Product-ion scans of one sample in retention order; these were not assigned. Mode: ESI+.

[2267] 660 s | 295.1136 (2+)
m/z (Th) = 69.034 70.030 81.034 82.029 84.045 87.056 95.050 96.045 97.029 108.045 122.060 133.061 145.061 150.055 152.034 194.045 197.093 211.072 241.082 259.093 277.103 295.114
Relative = 39 29 80 80 35 98 48 40 86 61 39 84 111 45 42 81 51 818 122 1000 369 150

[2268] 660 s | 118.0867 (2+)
m/z (Th) = 55.055 57.035 60.058 69.126 72.082 75.045 75.257 77.944 78.567 78.629 82.066 82.096 83.050 85.868 87.053 88.061 89.069 94.538 100.056 101.060 107.881 109.286
Relative = 251 71 210 39 1000 69 67 46 48 51 48 40 432 52 64 44 614 41 478 82 43 40

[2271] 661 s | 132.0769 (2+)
m/z (Th) = 68.050 86.061 86.097 87.056 90.056 114.067 132.077
Relative = 137 387 14 36 1000 28 965

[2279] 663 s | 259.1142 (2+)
m/z (Th) = 60.082 81.034 82.029 86.097 87.056 87.100 95.050 96.045 97.029 98.985 104.107 105.111 108.045 125.000 150.055 165.066 166.050 194.045 195.077 197.092 211.071 259.113
Relative = 84 151 92 88 244 141 69 74 119 165 650 1000 92 202 119 94 62 299 73 102 784 846

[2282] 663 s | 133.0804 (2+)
m/z (Th) = 68.050 69.054 77.554 77.572 77.577 77.584 81.138 84.759 84.765 86.061 86.369 87.064 88.059 88.861 90.056 91.059 93.055 107.885 115.070 116.054 133.081 138.570
Relative = 40 120 14 11 14 12 11 13 16 65 17 267 35 12 479 848 12 15 18 16 1000 11

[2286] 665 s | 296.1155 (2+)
m/z (Th) = 69.034 81.034 82.030 82.038 83.033 87.056 95.050 96.053 97.029 98.032 123.064 133.061 134.064 151.059 195.049 198.095 211.071 212.075 242.085 260.096 278.106 296.117
Relative = 27 43 34 32 28 72 30 26 38 33 27 58 31 33 78 39 82 659 58 1000 344 126

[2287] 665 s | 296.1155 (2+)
m/z (Th) = 81.034 82.029 82.038 87.056 96.045 96.053 97.028 98.032 108.045 123.064 133.061 134.065 145.061 151.059 195.048 198.095 211.071 212.075 242.085 260.096 278.106 296.116
Relative = 42 28 35 64 27 30 45 35 27 26 69 47 26 31 90 52 84 709 64 1000 345 133

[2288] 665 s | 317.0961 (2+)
m/z (Th) = 138.017 143.032 155.043 197.054 201.061 202.069 219.074 227.065 228.084 237.085 255.095 273.105 299.085 300.069 317.096
Relative = 12 6 41 12 12 16 9 11 49 35 14 12 51 15 1000

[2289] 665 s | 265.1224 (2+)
m/z (Th) = 72.045 87.056 90.056 91.059 132.077 133.081 265.122
Relative = 8 5 123 54 353 236 1000

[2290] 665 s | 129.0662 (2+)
m/z (Th) = 56.050 83.061 129.066
Relative = 55 1000 409

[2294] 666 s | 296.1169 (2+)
m/z (Th) = 69.034 81.034 82.029 82.038 87.056 88.059 96.053 97.029 98.033 109.048 123.064 133.061 134.066 151.059 195.048 198.096 211.072 212.075 242.086 260.096 278.106 296.117
Relative = 27 46 36 32 60 27 28 38 33 31 29 61 32 32 79 42 67 652 56 1000 337 135

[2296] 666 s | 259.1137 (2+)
m/z (Th) = 81.034 82.030 87.056 87.100 95.050 96.045 97.029 98.985 104.107 105.111 108.045 122.060 125.000 150.055 165.066 166.050 167.082 194.045 195.077 197.092 211.071 259.114
Relative = 187 97 244 91 87 91 148 78 385 571 108 84 97 152 119 62 86 376 75 112 1000 449

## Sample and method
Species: Homo sapiens
Acquired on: Thermo Q Exactive HF hybrid Orbitrap
Clinical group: peanut allergic
Time: infancy
Material: feces
Sample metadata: allergic infant: Allergic infant; chromatography: HILIC; SeQuant ZIC-pHILIC (150 x 2.1 mm,5um)
Project: Stool global metabolite levels in peanut allergy (Part 2)
